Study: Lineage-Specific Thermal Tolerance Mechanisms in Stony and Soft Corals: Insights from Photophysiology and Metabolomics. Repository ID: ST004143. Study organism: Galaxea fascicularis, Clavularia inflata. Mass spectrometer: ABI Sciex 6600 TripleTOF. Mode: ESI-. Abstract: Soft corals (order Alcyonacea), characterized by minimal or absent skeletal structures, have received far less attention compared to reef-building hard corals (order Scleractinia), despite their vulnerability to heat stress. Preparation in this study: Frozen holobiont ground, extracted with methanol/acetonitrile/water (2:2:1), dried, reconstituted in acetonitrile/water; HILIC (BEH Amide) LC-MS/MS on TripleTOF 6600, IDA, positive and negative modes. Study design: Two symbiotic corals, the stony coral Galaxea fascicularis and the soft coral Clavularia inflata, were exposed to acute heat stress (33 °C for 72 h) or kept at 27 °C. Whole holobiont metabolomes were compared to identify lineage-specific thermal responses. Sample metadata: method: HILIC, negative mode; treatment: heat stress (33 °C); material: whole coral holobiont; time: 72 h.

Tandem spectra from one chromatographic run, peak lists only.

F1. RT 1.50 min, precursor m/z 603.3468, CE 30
strong (>30%): 111.0182
medium (5-30%): 148.0076 117.0191 89.0231 61.9936
weak (<5%): 45.0379

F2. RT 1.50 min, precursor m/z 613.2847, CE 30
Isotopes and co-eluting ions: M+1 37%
strong (>30%): 103.0029 75.0087
weak (<5%): 537.2097 253.0936

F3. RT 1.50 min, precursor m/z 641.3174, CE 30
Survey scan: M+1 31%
strong (>30%): 148.0097 103.0026 75.0123
medium (5-30%): 301.2265 253.0912 129.0217 117.0225

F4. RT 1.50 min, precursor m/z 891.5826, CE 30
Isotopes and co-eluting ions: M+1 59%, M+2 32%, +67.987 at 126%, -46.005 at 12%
strong (>30%): 864.5785
medium (5-30%): 891.5950 891.5703 776.5699 399.1359 254.1011
weak (<5%): 776.5414 274.0605

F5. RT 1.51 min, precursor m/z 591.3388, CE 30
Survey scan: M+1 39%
strong (>30%): 591.3412 564.3307
medium (5-30%): 532.2978 514.2884
weak (<5%): 487.2904 478.2972 393.2461 393.2211 375.2141 103.0033

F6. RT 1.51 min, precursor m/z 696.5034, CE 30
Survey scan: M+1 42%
strong (>30%): 696.5093 669.4977

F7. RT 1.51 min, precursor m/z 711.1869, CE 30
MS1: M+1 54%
strong (>30%): 607.1800 531.1660
medium (5-30%): 696.5063 693.4388 684.5277 684.4992 669.5117 669.4867 609.1874 575.1688 533.1770 531.1431 253.1000 201.1514

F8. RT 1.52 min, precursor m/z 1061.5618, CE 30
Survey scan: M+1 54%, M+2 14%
strong (>30%): 1061.5677
medium (5-30%): 957.5687 957.5372 103.0026
weak (<5%): 723.5334 699.3787 681.3420 681.3156 673.3394 655.3349 397.1268 379.1196 301.2211 75.0085

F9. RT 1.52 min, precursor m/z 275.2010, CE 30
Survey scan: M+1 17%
strong (>30%): 136.0082 59.0140
medium (5-30%): 160.0360 139.0414 102.9999 75.0119

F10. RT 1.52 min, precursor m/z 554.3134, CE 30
strong (>30%): 61.9888
medium (5-30%): 365.2588 276.0894 275.2003
weak (<5%): 347.2545 347.1852 321.1063 303.0990 258.2456 257.2364 256.2293 255.2268 235.0847 112.0443

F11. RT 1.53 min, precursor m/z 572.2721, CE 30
strong (>30%): 276.2044 275.1995
medium (5-30%): 254.0972 253.0915 61.9886

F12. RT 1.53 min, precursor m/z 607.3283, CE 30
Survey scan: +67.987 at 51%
strong (>30%): 580.3757 580.3522 531.1741 531.1492 492.3491 276.2063 275.2091 117.0200 89.0235
medium (5-30%): 607.3274 531.1945 227.2017 148.0119 116.9269

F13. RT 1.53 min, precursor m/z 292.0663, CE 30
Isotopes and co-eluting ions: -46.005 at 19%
strong (>30%): 103.0038 75.0096
weak (<5%): 161.0470 143.0377 113.0263

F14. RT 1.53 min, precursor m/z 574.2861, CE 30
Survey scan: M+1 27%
strong (>30%): 61.9883
medium (5-30%): 278.2190 277.2153 275.2017
weak (<5%): 385.1281 367.1103 276.2023 253.0924 156.0640

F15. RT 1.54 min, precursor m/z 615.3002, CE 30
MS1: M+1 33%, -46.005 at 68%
strong (>30%): 103.0032 75.0083
weak (<5%): 275.1971

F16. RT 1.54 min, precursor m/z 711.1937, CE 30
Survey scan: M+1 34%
strong (>30%): 684.4998 607.1916 531.1675
medium (5-30%): 609.2064 563.2027 529.4644 503.1902
weak (<5%): 533.1842 275.2059 253.0878 102.9992

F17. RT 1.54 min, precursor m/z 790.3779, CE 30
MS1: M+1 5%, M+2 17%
strong (>30%): 153.0303
medium (5-30%): 716.5328 716.5028 278.0774
weak (<5%): 790.3771 587.4963 465.3073 331.2564

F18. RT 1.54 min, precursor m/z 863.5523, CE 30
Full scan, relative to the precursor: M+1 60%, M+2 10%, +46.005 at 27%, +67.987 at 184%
strong (>30%): 836.5482
medium (5-30%): 863.5460 748.5301
weak (<5%): 351.2057

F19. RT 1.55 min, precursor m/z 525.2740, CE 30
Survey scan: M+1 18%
strong (>30%): 332.2698 289.1808 275.2002 253.0901
medium (5-30%): 525.2788 498.2978 336.2349 331.2781 331.2593 289.1696 271.1622 228.1991 220.0149 161.0522

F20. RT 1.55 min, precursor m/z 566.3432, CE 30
strong (>30%): 566.3441
medium (5-30%): 423.2833
weak (<5%): 564.5382 492.3405 451.3216 437.2690 423.3023 405.2753 283.2625 251.1026 153.0269 152.9965 127.0539 78.9593

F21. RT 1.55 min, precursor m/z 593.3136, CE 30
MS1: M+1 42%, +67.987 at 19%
strong (>30%): 566.3370 357.2029 253.0878 103.0029 75.0091
medium (5-30%): 593.3083 566.3706 478.3117 275.2052 253.2158 80.9188
weak (<5%): 163.0162

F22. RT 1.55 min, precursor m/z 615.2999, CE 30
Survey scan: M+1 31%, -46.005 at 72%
strong (>30%): 103.0032 75.0084
weak (<5%): 275.1970

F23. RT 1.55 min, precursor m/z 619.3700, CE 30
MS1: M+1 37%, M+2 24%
strong (>30%): 619.3741 592.3641
medium (5-30%): 560.3311 542.3181
weak (<5%): 421.2708 403.2711

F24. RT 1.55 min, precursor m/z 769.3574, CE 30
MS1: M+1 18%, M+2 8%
strong (>30%): 132.0120
medium (5-30%): 619.3696 148.0136 134.0038
weak (<5%): 133.0131

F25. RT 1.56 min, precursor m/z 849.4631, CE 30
strong (>30%): 849.4672
weak (<5%): 811.6210 808.6287 799.6076 775.5540 775.5158 745.6086 730.5612 686.4992 459.2679 458.2520 337.2270 336.2222 335.2158

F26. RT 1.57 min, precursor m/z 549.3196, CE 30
strong (>30%): 253.2145
medium (5-30%): 476.3136 253.0908
weak (<5%): 421.2813

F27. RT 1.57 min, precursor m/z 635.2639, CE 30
strong (>30%): 608.3594 275.0659 255.2319 122.9755
medium (5-30%): 576.3552 532.1650 464.3084 253.2159 235.0834 157.0181 156.0656
weak (<5%): 171.1013

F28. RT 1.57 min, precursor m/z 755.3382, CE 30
strong (>30%): 691.4073 243.0383 144.0162 144.0099 132.0146
medium (5-30%): 575.5150 566.3311 243.0001 199.0502

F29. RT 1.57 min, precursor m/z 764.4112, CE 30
strong (>30%): 764.4212 690.5144
medium (5-30%): 755.4137 561.4909 478.3112 153.0258

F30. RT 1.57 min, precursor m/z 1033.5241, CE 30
strong (>30%): 1033.5372 810.6351 103.0040
medium (5-30%): 929.5251 913.0882 75.0094

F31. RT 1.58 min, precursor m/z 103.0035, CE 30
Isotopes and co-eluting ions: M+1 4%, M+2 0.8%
strong (>30%): 44.9992

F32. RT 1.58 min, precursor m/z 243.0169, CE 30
strong (>30%): 96.9597
medium (5-30%): 143.0096 97.9679 69.9753 59.0166
weak (<5%): 113.9702 79.9557 74.0047

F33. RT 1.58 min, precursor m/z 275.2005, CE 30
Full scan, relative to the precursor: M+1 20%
strong (>30%): 275.1965 85.9961 59.0140
medium (5-30%): 136.0027 125.0227 66.0012

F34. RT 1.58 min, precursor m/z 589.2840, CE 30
strong (>30%): 400.1470 399.1340 156.0681 150.0052 148.0061 103.0025
medium (5-30%): 485.2697 399.1680 321.0648 261.0512 222.0757 163.0170 157.0668 75.0082

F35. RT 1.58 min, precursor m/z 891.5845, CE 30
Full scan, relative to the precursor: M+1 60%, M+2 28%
strong (>30%): 864.5797
medium (5-30%): 891.5871 776.5609
weak (<5%): 861.8397 254.0968

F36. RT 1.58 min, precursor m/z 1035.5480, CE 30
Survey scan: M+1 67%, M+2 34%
strong (>30%): 1035.5565 103.0033
medium (5-30%): 931.5513 931.5237 864.5720 673.3394 655.3461 75.0086
weak (<5%): 1032.2406 931.5762 864.6268 673.3126 397.1365 275.2053

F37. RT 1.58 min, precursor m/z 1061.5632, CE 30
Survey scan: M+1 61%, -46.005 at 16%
strong (>30%): 1061.5677
medium (5-30%): 957.5685 103.0036
weak (<5%): 1035.5674 957.5158 699.3551 681.3602 673.3616 655.3268 397.1323 379.1385 301.2200 275.1895 75.0099

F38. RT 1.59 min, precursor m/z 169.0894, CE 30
strong (>30%): 96.9595 69.0353 41.0041

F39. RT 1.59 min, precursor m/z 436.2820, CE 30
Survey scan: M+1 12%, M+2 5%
strong (>30%): 436.2777
medium (5-30%): 375.2385 319.0839 261.1095 239.2382 205.0833 196.0353 166.0139 148.0118 140.0073 78.9584
weak (<5%): 163.0171 152.9991 59.0175

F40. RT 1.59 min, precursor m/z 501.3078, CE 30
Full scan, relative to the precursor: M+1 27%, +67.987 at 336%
strong (>30%): 474.2994
medium (5-30%): 419.2556
weak (<5%): 501.3043

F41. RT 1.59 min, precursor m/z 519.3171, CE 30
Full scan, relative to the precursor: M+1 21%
strong (>30%): 492.3036 283.2640
medium (5-30%): 492.3375 474.3067 437.2645 419.2581 196.0661
weak (<5%): 152.9964

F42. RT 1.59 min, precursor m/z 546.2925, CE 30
strong (>30%): 250.1890 249.1864
medium (5-30%): 148.0075 61.9862
weak (<5%): 235.0749 163.0180

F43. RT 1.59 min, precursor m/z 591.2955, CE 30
strong (>30%): 564.3339
medium (5-30%): 514.2921 393.2521 275.1996
weak (<5%): 532.3056 487.2962 253.0914 103.0039 75.0093

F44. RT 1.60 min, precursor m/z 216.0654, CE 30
strong (>30%): 136.0764 136.0347 116.0727 84.0817 82.0671 79.9580 68.0514 41.9991
medium (5-30%): 113.0239 98.0599 95.9782 70.0669 44.9979 43.0206

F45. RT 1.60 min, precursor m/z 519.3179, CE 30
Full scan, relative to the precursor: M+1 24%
strong (>30%): 492.3062 283.2594
medium (5-30%): 437.2661
weak (<5%): 226.0357 208.0502 180.0332

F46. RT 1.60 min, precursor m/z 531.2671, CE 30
strong (>30%): 303.2294 249.1828 156.0605 151.0517 148.0085 113.0216
medium (5-30%): 167.0180 75.0101

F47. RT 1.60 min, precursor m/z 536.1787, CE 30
strong (>30%): 308.2667 307.2617
medium (5-30%): 436.2762 421.0972 265.0855 251.0292 238.0654 227.0315 156.0666 136.9930
weak (<5%): 219.0470

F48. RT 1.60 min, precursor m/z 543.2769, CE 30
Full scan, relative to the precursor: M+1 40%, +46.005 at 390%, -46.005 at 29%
strong (>30%): 393.2356 375.2250 307.1868 253.0905 247.1655 153.0272 148.0076 126.0597
medium (5-30%): 247.1898 229.1891 203.1857 163.0144

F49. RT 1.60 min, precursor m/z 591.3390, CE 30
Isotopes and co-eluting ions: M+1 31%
strong (>30%): 591.3398 564.3316
medium (5-30%): 532.3057
weak (<5%): 514.2811 487.2998 393.2386

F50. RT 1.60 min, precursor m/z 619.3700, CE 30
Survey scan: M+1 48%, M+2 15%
strong (>30%): 619.3738 592.3638
medium (5-30%): 560.3340 542.3259
weak (<5%): 421.2700

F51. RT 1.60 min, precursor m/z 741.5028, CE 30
strong (>30%): 592.3737

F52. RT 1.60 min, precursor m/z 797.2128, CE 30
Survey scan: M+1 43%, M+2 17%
strong (>30%): 148.0059

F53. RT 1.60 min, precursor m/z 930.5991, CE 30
strong (>30%): 856.5740 397.1406 327.2250
medium (5-30%): 856.5355 811.5132 810.6409 674.3407 656.3469 415.1460 274.1814 163.0323 163.0169
weak (<5%): 674.3654

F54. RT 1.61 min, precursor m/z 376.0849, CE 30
strong (>30%): 126.0555
medium (5-30%): 187.0241 99.0087 75.0078
weak (<5%): 286.1148 87.0080

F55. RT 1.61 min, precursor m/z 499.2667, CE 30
strong (>30%): 426.1038 310.0965 283.0988 148.0086 100.9311 72.9929
medium (5-30%): 472.2695 310.0446 265.0558 213.0623 132.0105 100.0098 99.9993 99.9228

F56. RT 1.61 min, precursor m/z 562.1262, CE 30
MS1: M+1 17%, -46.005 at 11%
strong (>30%): 163.0172
medium (5-30%): 136.0081

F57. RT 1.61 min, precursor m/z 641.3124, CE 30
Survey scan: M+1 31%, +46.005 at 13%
strong (>30%): 163.0151 103.0026 75.0081
medium (5-30%): 556.2714 408.1335 399.1443 240.0409

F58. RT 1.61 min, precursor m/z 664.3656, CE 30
strong (>30%): 501.3017 475.2869 448.2756 265.1509
medium (5-30%): 448.3017 367.1105 327.2586 327.2231 265.1391 199.1335 148.0057 103.0020 72.9944
weak (<5%): 393.2479

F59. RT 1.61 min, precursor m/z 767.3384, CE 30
strong (>30%): 257.0513 255.0473 132.0119
medium (5-30%): 275.1954 253.0867 225.0336 153.0251

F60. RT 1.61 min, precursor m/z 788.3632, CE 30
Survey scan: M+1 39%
strong (>30%): 153.0303
medium (5-30%): 281.2648 275.1954 156.0632
weak (<5%): 281.2424 278.0814 148.0170

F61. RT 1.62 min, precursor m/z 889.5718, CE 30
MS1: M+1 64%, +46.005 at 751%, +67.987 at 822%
strong (>30%): 862.5556
medium (5-30%): 889.5752 862.6138 785.5892 774.5480
weak (<5%): 862.6393 774.5135 615.2344

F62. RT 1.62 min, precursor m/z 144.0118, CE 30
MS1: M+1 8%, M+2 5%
strong (>30%): 61.9880 44.0224 43.0196 41.0031
medium (5-30%): 126.0353 80.0227 72.0170 71.0129 69.9768 68.0142 60.0162 59.0146 57.0341 44.9976

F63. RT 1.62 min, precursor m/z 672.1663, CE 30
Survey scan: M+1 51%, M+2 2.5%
strong (>30%): 148.0064
weak (<5%): 399.1369

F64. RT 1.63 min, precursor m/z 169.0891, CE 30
strong (>30%): 125.0592 97.0276 96.9538 95.0481 79.9547 69.0338 41.0040

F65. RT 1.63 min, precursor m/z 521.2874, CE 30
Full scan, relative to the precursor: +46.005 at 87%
strong (>30%): 521.2803 293.2466
medium (5-30%): 494.3012 436.2791 152.9927
weak (<5%): 494.3184 332.1278 285.2645 284.2686 227.0253 225.1904 223.0298 211.1739 61.9871

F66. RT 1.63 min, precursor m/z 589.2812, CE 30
strong (>30%): 400.1437 399.1347 150.0022 148.0063 103.0026
medium (5-30%): 513.1785 464.3093 223.0903 163.0151 157.0682 156.0658 149.0100 75.0095
weak (<5%): 212.0588

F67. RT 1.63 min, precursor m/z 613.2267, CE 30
strong (>30%): 613.2280 103.0031
medium (5-30%): 581.2040 537.2211 75.0085
weak (<5%): 555.2911 537.1970

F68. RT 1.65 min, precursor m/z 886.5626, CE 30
strong (>30%): 782.6154
medium (5-30%): 886.5494 826.6609 103.0033
weak (<5%): 859.5388 825.6538 812.6330 810.6620 782.6487 697.4987 697.4691 400.1462 153.0288 75.0099

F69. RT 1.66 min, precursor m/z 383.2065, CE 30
strong (>30%): 347.2586
medium (5-30%): 365.2602 138.0535
weak (<5%): 258.0607 182.0460 153.9920 124.0448 113.0261 112.0404

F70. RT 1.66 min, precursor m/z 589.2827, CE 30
strong (>30%): 400.1393 399.1398 156.0672 150.0061 148.0086
medium (5-30%): 562.3291 464.3105 227.0717 226.0711 200.0663 199.0593 157.0713 149.0058 103.0060

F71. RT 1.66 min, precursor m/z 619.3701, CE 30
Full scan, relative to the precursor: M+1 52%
strong (>30%): 619.3707 592.3589
medium (5-30%): 542.3237
weak (<5%): 560.3386 421.2698

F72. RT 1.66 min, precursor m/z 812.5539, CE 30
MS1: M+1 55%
strong (>30%): 812.5554
medium (5-30%): 785.5371
weak (<5%): 796.6511 796.6187 753.5509 752.5566 738.5250 614.4515

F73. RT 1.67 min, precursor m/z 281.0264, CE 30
strong (>30%): 165.9990 124.0071
medium (5-30%): 183.1412 149.0103 106.9755 96.9571 79.9581 75.0075 61.9896
weak (<5%): 96.9424 95.9369 75.0128

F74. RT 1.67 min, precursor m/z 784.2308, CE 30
strong (>30%): 148.0078
medium (5-30%): 721.5068 613.2380 394.2173 385.1259 385.1143 301.2231

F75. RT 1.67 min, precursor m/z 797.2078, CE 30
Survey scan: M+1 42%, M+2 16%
strong (>30%): 148.0062
weak (<5%): 616.5549

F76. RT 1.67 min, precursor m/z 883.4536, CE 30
strong (>30%): 883.4583 809.6107
medium (5-30%): 809.6375 809.6237 808.6063 778.6058 758.2051 397.1317 369.1341
weak (<5%): 778.5656 125.0260 100.0078

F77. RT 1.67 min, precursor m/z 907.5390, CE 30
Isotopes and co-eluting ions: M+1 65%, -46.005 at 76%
strong (>30%): 907.5400 875.5115
medium (5-30%): 875.4822 833.6313 812.5016 397.1340 379.1266 251.1971 249.1819
weak (<5%): 883.4400 275.1968

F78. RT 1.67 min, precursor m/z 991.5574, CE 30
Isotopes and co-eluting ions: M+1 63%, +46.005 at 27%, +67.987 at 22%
strong (>30%): 931.5469 673.3386 655.3359 275.2001
medium (5-30%): 931.4711 699.3524 681.3279 397.1318 379.1265
weak (<5%): 973.5253 675.3510 397.1455 301.2138

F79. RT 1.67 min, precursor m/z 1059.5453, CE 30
strong (>30%): 1059.5377 870.5915 103.0011
medium (5-30%): 955.5361 870.6111 699.3504 699.3313 681.3462 673.3406 397.1245 275.1992

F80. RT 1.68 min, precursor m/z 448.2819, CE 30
strong (>30%): 448.2830 393.2445 152.9958 148.0055 134.0075 132.0147
medium (5-30%): 393.2218 208.0312 203.0459 162.0244 133.0155 112.0482 78.9584 61.9891

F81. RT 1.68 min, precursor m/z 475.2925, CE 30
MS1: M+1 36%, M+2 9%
strong (>30%): 448.2830 393.2408
weak (<5%): 152.9956 78.9592

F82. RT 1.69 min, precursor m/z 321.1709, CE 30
strong (>30%): 275.0605 173.0341 148.0418 112.0408 66.0006
medium (5-30%): 196.0656 196.0514 174.0565 159.0497 129.0599 106.0287 87.0076 68.0172 61.9890

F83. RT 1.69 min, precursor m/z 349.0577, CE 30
strong (>30%): 248.9800 177.1297 57.9764
medium (5-30%): 153.0625 149.0937 83.0470 75.0089 61.9888 52.0232 43.0212

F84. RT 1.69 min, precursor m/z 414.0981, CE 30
strong (>30%): 384.2036 225.0368 164.0463 144.0161 61.9876
medium (5-30%): 225.1147

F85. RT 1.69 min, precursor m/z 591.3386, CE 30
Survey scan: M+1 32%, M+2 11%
strong (>30%): 591.3386 564.3302
medium (5-30%): 532.3027
weak (<5%): 514.2998 514.2802 393.2368

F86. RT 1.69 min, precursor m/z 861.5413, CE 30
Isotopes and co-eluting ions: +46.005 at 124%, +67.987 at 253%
strong (>30%): 834.5202
medium (5-30%): 861.5328 834.5608 786.6500 752.5833 752.5512 746.5278
weak (<5%): 61.9885

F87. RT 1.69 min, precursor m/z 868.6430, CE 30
strong (>30%): 808.6304
medium (5-30%): 794.6228 794.5864 794.5564 764.5502 705.4487
weak (<5%): 818.5623 808.5858 794.5197 749.5462 705.4915 679.4716

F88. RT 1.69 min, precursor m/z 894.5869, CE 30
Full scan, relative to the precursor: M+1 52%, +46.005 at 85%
strong (>30%): 867.5833 820.5931 790.5815
medium (5-30%): 867.6433 867.6110 808.6329 779.5611 732.5092 732.4799 731.4981 705.4822 303.2282 148.0068
weak (<5%): 103.0056

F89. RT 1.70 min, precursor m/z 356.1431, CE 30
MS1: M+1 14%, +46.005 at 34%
strong (>30%): 134.0479
medium (5-30%): 320.2319 167.0786 132.0091 123.0927 123.0442 59.0141
weak (<5%): 126.0511

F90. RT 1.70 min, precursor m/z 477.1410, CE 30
strong (>30%): 450.2941
medium (5-30%): 449.2776 420.2559 395.2536 394.2542 284.2701 283.2716 203.0758 162.0247 148.0092 78.9607
weak (<5%): 450.3786 395.2764 395.2206

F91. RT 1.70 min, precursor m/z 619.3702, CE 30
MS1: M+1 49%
strong (>30%): 619.3689 592.3623
weak (<5%): 560.3375 542.3183 421.2707
